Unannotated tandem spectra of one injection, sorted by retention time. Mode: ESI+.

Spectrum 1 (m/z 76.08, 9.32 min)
strong (>30%): 58.066 59.073

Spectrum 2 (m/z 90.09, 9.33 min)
strong (>30%): 72.081 90.091
medium (5-30%): 70.065

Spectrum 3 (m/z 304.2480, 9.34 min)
strong (>30%): 69.070 111.116
medium (5-30%): 55.055 199.168
weak (<5%): 53.003 85.029

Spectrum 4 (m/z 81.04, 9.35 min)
strong (>30%): 54.034
medium (5-30%): 53.998

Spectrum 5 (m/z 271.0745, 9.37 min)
strong (>30%): 96.044 140.016 182.027
medium (5-30%): 112.022 166.032 208.041
weak (<5%): 121.010

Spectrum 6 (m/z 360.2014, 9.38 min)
strong (>30%): 85.029 360.199
medium (5-30%): 60.081 79.054 91.054 107.086 153.090 166.087 237.113 255.123 314.196
weak (<5%): 63.887 125.096 226.275 317.228 343.690

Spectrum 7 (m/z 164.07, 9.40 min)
strong (>30%): 100.024 118.035
medium (5-30%): 123.040 141.051

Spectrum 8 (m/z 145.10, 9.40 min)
strong (>30%): 62.929 121.967
medium (5-30%): 58.065 103.955
weak (<5%): 59.069 85.084

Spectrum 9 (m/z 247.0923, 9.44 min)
strong (>30%): 90.055 247.093
medium (5-30%): 71.013 85.029 88.039 97.029 111.055 115.039 157.061
weak (<5%): 57.034 69.034 70.029 87.055 114.066 115.069 124.087 133.061

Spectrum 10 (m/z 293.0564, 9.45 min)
strong (>30%): 204.008 248.035 293.055

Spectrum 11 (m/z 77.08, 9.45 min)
strong (>30%): 59.069 60.077
medium (5-30%): 77.079

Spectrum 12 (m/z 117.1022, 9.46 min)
strong (>30%): 58.066 59.073 76.076
medium (5-30%): 72.044 74.096 117.103

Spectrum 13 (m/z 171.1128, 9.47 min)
strong (>30%): 125.108 171.113
medium (5-30%): 57.057 72.045 84.045 84.081 108.080 130.050

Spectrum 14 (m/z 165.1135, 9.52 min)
strong (>30%): 66.034 107.060 124.087 148.087 165.113
medium (5-30%): 58.065 83.061 100.024 101.025 119.036 120.065

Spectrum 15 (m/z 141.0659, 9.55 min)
strong (>30%): 81.045 95.060 123.056
medium (5-30%): 68.050 112.087 141.065

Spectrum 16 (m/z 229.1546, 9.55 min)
strong (>30%): 70.065 142.086 229.153
medium (5-30%): 58.065 60.081 96.081
weak (<5%): 114.055

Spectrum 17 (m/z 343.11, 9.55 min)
strong (>30%): 132.045
medium (5-30%): 104.049 150.055

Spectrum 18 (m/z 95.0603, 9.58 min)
strong (>30%): 53.998 54.034 95.060
medium (5-30%): 68.050

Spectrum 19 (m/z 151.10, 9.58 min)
strong (>30%): 58.066 76.076
medium (5-30%): 59.073

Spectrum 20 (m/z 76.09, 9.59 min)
strong (>30%): 58.065 59.073

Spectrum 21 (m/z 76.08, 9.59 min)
strong (>30%): 58.065 59.073

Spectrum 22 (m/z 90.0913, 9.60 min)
strong (>30%): 72.081 90.091
medium (5-30%): 70.065

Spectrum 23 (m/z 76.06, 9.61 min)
strong (>30%): 58.065 59.073

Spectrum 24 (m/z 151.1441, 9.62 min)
strong (>30%): 76.076
medium (5-30%): 58.066 59.073

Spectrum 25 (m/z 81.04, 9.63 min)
strong (>30%): 53.998 54.034

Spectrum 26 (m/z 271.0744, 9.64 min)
strong (>30%): 96.044 140.016 182.027
medium (5-30%): 112.022 149.005 166.032 208.042

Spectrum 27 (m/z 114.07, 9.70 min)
strong (>30%): 86.071
medium (5-30%): 72.044 86.060 104.082

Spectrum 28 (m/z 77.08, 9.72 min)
strong (>30%): 59.069 60.077 77.079

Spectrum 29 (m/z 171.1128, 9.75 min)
strong (>30%): 125.108 171.114
medium (5-30%): 57.057 84.080 108.081
weak (<5%): 72.045

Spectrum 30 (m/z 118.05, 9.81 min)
strong (>30%): 58.066 59.073

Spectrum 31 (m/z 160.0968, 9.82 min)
strong (>30%): 84.081 160.097
medium (5-30%): 69.960 72.080 98.096 100.075 142.087

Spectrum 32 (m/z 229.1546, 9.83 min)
strong (>30%): 70.065 142.087 229.153
medium (5-30%): 58.065 60.081 96.081 114.056
weak (<5%): 68.050 114.091

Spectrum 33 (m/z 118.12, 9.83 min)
strong (>30%): 58.065 59.073

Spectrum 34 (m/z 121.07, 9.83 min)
strong (>30%): 58.065 59.069 61.040 121.069
medium (5-30%): 103.059 104.066

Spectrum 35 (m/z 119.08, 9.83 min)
strong (>30%): 58.066 59.069 59.073 60.077
medium (5-30%): 59.062 60.070

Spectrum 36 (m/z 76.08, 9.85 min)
strong (>30%): 58.065 59.073

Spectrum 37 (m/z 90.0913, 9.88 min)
strong (>30%): 72.080 90.091
medium (5-30%): 70.065

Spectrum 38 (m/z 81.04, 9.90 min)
strong (>30%): 53.998 54.034

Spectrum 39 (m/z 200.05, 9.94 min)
strong (>30%): 56.965 116.997 135.008
medium (5-30%): 69.070 70.073 112.121 153.018 158.023 177.029
weak (<5%): 60.005

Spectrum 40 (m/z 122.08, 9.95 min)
strong (>30%): 61.040 62.037 62.043
medium (5-30%): 58.065

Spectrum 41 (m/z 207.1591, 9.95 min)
strong (>30%): 57.070 89.060
medium (5-30%): 55.055 83.060 101.096 107.071 124.087 133.086 148.087 151.096 165.113
weak (<5%): 80.996 107.060

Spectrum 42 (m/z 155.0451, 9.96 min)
strong (>30%): 81.045 109.040
medium (5-30%): 114.066 114.091

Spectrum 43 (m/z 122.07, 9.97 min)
strong (>30%): 61.040 62.037 62.043

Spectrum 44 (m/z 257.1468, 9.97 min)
strong (>30%): 140.068
medium (5-30%): 74.096 212.096
weak (<5%): 257.145

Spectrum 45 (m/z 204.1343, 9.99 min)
strong (>30%): 71.049 71.061 204.136
medium (5-30%): 57.045 85.028 134.080 158.129
weak (<5%): 53.892 121.965 157.848 161.137 162.055

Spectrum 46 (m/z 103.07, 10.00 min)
strong (>30%): 61.040 62.043
medium (5-30%): 62.037

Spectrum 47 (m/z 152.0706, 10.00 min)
strong (>30%): 110.060 152.071
medium (5-30%): 65.039 92.049 111.044

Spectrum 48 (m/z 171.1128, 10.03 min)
strong (>30%): 125.108 171.113
medium (5-30%): 57.058 72.045 84.081 108.081
weak (<5%): 55.054 89.071

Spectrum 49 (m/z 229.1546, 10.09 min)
strong (>30%): 70.065 229.153
medium (5-30%): 58.065 60.081 96.081 142.087
weak (<5%): 114.055

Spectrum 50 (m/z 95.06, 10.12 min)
strong (>30%): 53.998 54.034 95.060
medium (5-30%): 68.050

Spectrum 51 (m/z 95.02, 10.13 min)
strong (>30%): 53.998 54.034
weak (<5%): 68.050

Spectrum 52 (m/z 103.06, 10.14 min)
strong (>30%): 61.040 62.043
medium (5-30%): 62.037

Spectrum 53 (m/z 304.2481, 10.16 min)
strong (>30%): 69.070 111.116
medium (5-30%): 55.054 199.168
weak (<5%): 53.003

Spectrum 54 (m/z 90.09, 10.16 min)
strong (>30%): 72.081 90.091
medium (5-30%): 70.065

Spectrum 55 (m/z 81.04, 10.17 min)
strong (>30%): 53.998 54.034

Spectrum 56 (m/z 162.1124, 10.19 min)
strong (>30%): 58.066 162.112
medium (5-30%): 59.073

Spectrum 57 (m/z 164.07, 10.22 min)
strong (>30%): 100.024 118.035
medium (5-30%): 123.040

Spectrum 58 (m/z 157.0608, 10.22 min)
strong (>30%): 82.053 83.061 111.055
medium (5-30%): 81.045 111.092 157.061
weak (<5%): 56.050

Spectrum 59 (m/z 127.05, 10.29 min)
strong (>30%): 81.045
medium (5-30%): 127.050

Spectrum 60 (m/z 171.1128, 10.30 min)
strong (>30%): 125.108 171.113
medium (5-30%): 57.057 72.045 84.081 108.081

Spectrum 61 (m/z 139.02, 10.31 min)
strong (>30%): 56.965
medium (5-30%): 95.069 111.063

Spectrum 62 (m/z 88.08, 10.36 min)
strong (>30%): 70.065

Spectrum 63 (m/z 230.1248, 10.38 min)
strong (>30%): 112.051 188.103 213.098 230.124
medium (5-30%): 70.065 84.056
weak (<5%): 82.065 85.040

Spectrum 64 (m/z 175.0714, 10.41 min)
strong (>30%): 61.040 85.029 97.029 115.039 175.070
medium (5-30%): 69.034 70.029 71.013 84.044 88.039
weak (<5%): 53.002 114.055 158.046 158.081

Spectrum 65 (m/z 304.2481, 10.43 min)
strong (>30%): 69.070 111.116
medium (5-30%): 53.003 55.055 199.168

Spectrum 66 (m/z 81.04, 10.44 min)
strong (>30%): 53.998 54.034

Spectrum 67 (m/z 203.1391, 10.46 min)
strong (>30%): 100.075 203.138
medium (5-30%): 58.065 72.045 84.081 98.060 112.112 126.091 128.953 129.139

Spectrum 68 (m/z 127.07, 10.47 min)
strong (>30%): 81.045
medium (5-30%): 85.051 127.072

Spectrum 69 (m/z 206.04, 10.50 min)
strong (>30%): 132.045 178.049
medium (5-30%): 104.049
weak (<5%): 107.060

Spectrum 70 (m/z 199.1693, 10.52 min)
strong (>30%): 69.070 111.117
medium (5-30%): 53.003 55.055

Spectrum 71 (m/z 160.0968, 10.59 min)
strong (>30%): 160.097
medium (5-30%): 58.066 88.075 104.070
weak (<5%): 70.065 74.096 100.075 102.055 111.117 114.091 121.967 123.965 124.087 144.983

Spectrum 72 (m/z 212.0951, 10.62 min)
strong (>30%): 212.096
medium (5-30%): 58.065 72.081 90.091 123.011
weak (<5%): 53.002 59.049 70.065 86.096 88.075 168.068

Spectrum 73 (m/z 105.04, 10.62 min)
strong (>30%): 58.066 59.069

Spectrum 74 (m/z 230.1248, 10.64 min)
strong (>30%): 112.051 188.103 213.098 230.124
medium (5-30%): 70.065 71.068 84.055
weak (<5%): 82.065 109.050

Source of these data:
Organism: Homo sapiens
Instrument: Q Exactive
Material: urine
Clinical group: resistant hypertension patients
Extract: chloroform/methanol/water (1:3:1)
Smoking: NonSmoker
Method: pHILIC, Q Exactive, positive mode MS/MS
Data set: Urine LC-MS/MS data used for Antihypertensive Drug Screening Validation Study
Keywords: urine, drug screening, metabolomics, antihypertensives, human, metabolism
